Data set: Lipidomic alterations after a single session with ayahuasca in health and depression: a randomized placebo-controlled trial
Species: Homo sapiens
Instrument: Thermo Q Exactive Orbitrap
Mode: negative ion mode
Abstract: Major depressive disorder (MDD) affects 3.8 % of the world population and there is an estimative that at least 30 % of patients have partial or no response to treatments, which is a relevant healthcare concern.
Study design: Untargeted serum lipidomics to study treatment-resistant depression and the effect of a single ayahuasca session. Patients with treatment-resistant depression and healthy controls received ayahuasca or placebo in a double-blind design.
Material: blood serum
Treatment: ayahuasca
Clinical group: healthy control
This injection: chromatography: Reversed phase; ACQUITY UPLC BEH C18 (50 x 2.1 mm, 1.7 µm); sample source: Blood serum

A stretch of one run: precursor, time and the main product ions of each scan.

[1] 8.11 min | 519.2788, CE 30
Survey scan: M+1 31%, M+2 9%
STRONG [> 33 %]: 112.9856; 68.9957 | WEAK [≤ 8 %]: 154.9470; 61.9884

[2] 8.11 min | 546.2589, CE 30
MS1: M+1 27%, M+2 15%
STRONG [> 33 %]: 61.9883 | WEAK [≤ 8 %]: 59.0138; 141.0169; 154.9472; 156.9436; 155.9470; 463.2777

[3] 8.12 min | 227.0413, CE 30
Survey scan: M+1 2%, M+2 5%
STRONG [> 33 %]: 59.0138 | WEAK [≤ 8 %]: 167.0201; 60.0172

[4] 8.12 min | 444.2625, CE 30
STRONG [> 33 %]: 59.0137; 61.9882 | MEDIUM [8–33 %]: 113.0615; 148.8133; 325.9877; 70.8987; 52.0238

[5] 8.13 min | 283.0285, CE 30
STRONG [> 33 %]: 201.0254; 281.2490; 59.0138 | MEDIUM [8–33 %]: 202.0268; 202.9865 | WEAK [≤ 8 %]: 217.0030

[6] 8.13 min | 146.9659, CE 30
STRONG [> 33 %]: 61.9883

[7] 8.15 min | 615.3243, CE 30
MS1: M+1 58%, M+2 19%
STRONG [> 33 %]: 226.9868; 465.2531 | MEDIUM [8–33 %]: 555.3028; 466.2550; 227.9869; 556.3043; 208.9761; 61.9883 | WEAK [≤ 8 %]: 210.9558; 244.9970; 539.2724; 228.9839; 59.0138; 467.2530; 557.3013; 447.2433; 540.2744

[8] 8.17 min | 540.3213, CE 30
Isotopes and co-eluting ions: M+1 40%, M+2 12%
STRONG [> 33 %]: 61.9883 | MEDIUM [8–33 %]: 59.0138 | WEAK [≤ 8 %]: 389.2551; 478.3274; 479.3253; 150.9886; 60.0171

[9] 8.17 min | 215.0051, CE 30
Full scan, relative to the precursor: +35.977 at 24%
STRONG [> 33 %]: 59.0138; 174.9923 | MEDIUM [8–33 %]: 154.9471 | WEAK [≤ 8 %]: 172.9574

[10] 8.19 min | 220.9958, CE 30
STRONG [> 33 %]: 219.1752; 59.0138 | MEDIUM [8–33 %]: 141.0168; 178.9852 | WEAK [≤ 8 %]: 220.9960; 61.9883

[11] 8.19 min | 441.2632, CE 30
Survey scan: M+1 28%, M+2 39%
STRONG [> 33 %]: 61.9882; 59.0137; 91.9154; 217.0027 | MEDIUM [8–33 %]: 402.2426; 62.9338

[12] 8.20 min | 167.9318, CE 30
STRONG [> 33 %]: 82.9541; 61.9883 | MEDIUM [8–33 %]: 76.9700; 149.0094; 125.0971; 84.9512; 150.9885 | WEAK [≤ 8 %]: 166.0507; 153.0064; 94.9805; 167.9312; 151.0059

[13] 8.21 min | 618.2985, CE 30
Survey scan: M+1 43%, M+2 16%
STRONG [> 33 %]: 61.9883 | MEDIUM [8–33 %]: 226.9868 | WEAK [≤ 8 %]: 228.9836; 227.9868; 466.2547; 467.2514; 556.3054; 557.3024; 465.2535

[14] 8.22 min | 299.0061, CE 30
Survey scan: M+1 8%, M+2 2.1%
STRONG [> 33 %]: 217.0028; 59.0138 | MEDIUM [8–33 %]: 174.9923; 297.1532 | WEAK [≤ 8 %]: 218.0060; 297.2430; 239.0591; 297.2791

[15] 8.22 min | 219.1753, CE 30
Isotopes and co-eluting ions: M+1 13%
STRONG [> 33 %]: 219.1752; 59.0138 | MEDIUM [8–33 %]: 174.9924; 217.0028; 175.9957; 60.0171 | WEAK [≤ 8 %]: 178.9853; 61.9883; 61.0180

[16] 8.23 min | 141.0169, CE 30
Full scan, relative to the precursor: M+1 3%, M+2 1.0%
STRONG [> 33 %]: 59.0138 | WEAK [≤ 8 %]: 60.0172

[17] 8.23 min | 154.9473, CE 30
STRONG [> 33 %]: 59.0138; 154.9473 | WEAK [≤ 8 %]: 113.0609; 60.0171

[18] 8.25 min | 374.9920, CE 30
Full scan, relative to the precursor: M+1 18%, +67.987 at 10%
STRONG [> 33 %]: 217.0028; 59.0138 | MEDIUM [8–33 %]: 174.9923; 314.8731; 226.9867; 61.9883; 274.8801; 218.0060 | WEAK [≤ 8 %]: 292.8922; 317.0373; 315.8720; 87.0086; 293.8912; 332.8846; 374.9916; 143.0708; 57.0343

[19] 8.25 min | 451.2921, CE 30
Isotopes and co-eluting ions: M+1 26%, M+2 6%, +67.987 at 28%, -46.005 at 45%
STRONG [> 33 %]: 61.9883; 405.2840; 94.9805; 59.0138; 283.2640; 91.9178 | MEDIUM [8–33 %]: 406.2871; 370.8707; 219.8800; 139.9179; 65.9505

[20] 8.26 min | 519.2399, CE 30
STRONG [> 33 %]: 112.9856; 68.9957 | WEAK [≤ 8 %]: 154.9471; 61.9883

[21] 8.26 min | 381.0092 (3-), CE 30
STRONG [> 33 %]: 217.0029 | MEDIUM [8–33 %]: 283.2642 | WEAK [≤ 8 %]: 218.0062; 174.9922; 284.2679; 299.0060; 297.1541

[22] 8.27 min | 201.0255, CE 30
STRONG [> 33 %]: 59.0138 | MEDIUM [8–33 %]: 201.0254 | WEAK [≤ 8 %]: 157.0353; 199.1702; 159.0148; 174.9925; 125.0973

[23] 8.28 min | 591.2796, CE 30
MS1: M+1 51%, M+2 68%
STRONG [> 33 %]: 112.9856; 61.9883; 68.9957 | MEDIUM [8–33 %]: 226.9869; 465.2549; 555.2999; 59.0137 | WEAK [≤ 8 %]: 185.0276; 227.9863; 556.3043; 57.0343; 185.1546; 183.1031; 82.9542; 87.0089; 466.2568; 490.8175; 97.0660; 422.5139; 358.2815; 389.8475; 71.0140; 87.0449; 123.0016; 62.0569; 386.9018

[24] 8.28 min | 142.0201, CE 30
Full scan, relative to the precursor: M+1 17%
STRONG [> 33 %]: 59.0138 | WEAK [≤ 8 %]: 60.0171

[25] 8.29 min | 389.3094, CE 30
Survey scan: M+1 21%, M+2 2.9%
STRONG [> 33 %]: 59.0138 | WEAK [≤ 8 %]: 60.0171

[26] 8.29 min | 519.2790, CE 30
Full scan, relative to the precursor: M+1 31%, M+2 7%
STRONG [> 33 %]: 112.9856; 68.9957 | WEAK [≤ 8 %]: 154.9471; 61.9883

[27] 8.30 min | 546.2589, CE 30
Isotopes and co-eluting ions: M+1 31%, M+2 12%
STRONG [> 33 %]: 61.9883 | MEDIUM [8–33 %]: 154.9473; 59.0138; 141.0169 | WEAK [≤ 8 %]: 156.9436; 155.9468; 463.2768; 485.2630; 484.2634; 112.9856

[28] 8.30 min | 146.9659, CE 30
STRONG [> 33 %]: 61.9883

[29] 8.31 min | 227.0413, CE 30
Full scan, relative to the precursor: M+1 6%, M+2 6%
STRONG [> 33 %]: 59.0138 | WEAK [≤ 8 %]: 167.0202; 60.0172

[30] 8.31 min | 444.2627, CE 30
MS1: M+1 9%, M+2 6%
STRONG [> 33 %]: 59.0138; 61.9881 | MEDIUM [8–33 %]: 79.3551; 75.8168; 103.9452; 103.5630; 78.4947; 51.3072; 54.2550

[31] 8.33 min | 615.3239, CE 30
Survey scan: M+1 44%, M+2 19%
STRONG [> 33 %]: 226.9868; 465.2531 | MEDIUM [8–33 %]: 555.3030; 466.2548; 227.9870; 556.3049; 208.9762 | WEAK [≤ 8 %]: 210.9554; 244.9974; 61.9883; 467.2520; 557.3011; 539.2734; 228.9837; 447.2417; 59.0138

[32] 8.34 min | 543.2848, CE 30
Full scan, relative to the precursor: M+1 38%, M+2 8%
STRONG [> 33 %]: 154.9473; 61.9883 | MEDIUM [8–33 %]: 483.2637; 172.9576; 155.9468; 484.2655 | WEAK [≤ 8 %]: 59.0138; 465.2537; 214.9143

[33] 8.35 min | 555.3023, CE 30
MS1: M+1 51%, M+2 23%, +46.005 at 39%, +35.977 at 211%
STRONG [> 33 %]: 226.9868; 465.2528 | MEDIUM [8–33 %]: 466.2548; 61.9883; 227.9865; 59.0138; 555.3026; 208.9761 | WEAK [≤ 8 %]: 210.9558; 244.9976; 228.9839; 255.2335; 467.2538; 447.2427; 539.2743; 480.3119; 414.8333; 540.2723

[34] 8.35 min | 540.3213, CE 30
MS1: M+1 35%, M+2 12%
STRONG [> 33 %]: 61.9883; 59.0138 | WEAK [≤ 8 %]: 389.2542; 479.3236; 478.3281; 150.9889; 390.2565; 480.3213; 60.0171

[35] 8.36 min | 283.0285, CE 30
STRONG [> 33 %]: 201.0254; 59.0137; 281.2487 | MEDIUM [8–33 %]: 202.0271; 202.9873; 217.0030

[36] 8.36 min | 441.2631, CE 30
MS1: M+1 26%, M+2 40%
STRONG [> 33 %]: 61.9882; 59.0137; 217.0029; 91.9149; 91.9200; 359.1558; 405.7891; 176.9984; 186.0725; 88.9973 | MEDIUM [8–33 %]: 201.2187

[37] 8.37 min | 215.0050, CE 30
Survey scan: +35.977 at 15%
STRONG [> 33 %]: 59.0138; 174.9924 | MEDIUM [8–33 %]: 154.9472 | WEAK [≤ 8 %]: 215.0090; 213.1860

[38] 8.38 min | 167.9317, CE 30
STRONG [> 33 %]: 82.9541; 61.9883 | MEDIUM [8–33 %]: 76.9700; 149.0094; 125.0971; 84.9512; 94.9806; 150.9887; 166.0508 | WEAK [≤ 8 %]: 153.0067; 167.9317; 150.0088

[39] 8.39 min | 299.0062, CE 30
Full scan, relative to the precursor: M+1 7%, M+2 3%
STRONG [> 33 %]: 217.0028; 59.0138 | MEDIUM [8–33 %]: 174.9923; 297.1533 | WEAK [≤ 8 %]: 218.0061; 297.2431; 297.2793

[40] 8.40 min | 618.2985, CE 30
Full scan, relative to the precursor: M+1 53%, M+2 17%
STRONG [> 33 %]: 61.9883 | MEDIUM [8–33 %]: 226.9868; 466.2550; 227.9869; 228.9838 | WEAK [≤ 8 %]: 467.2531; 557.3036; 556.3045; 465.2517; 468.2545
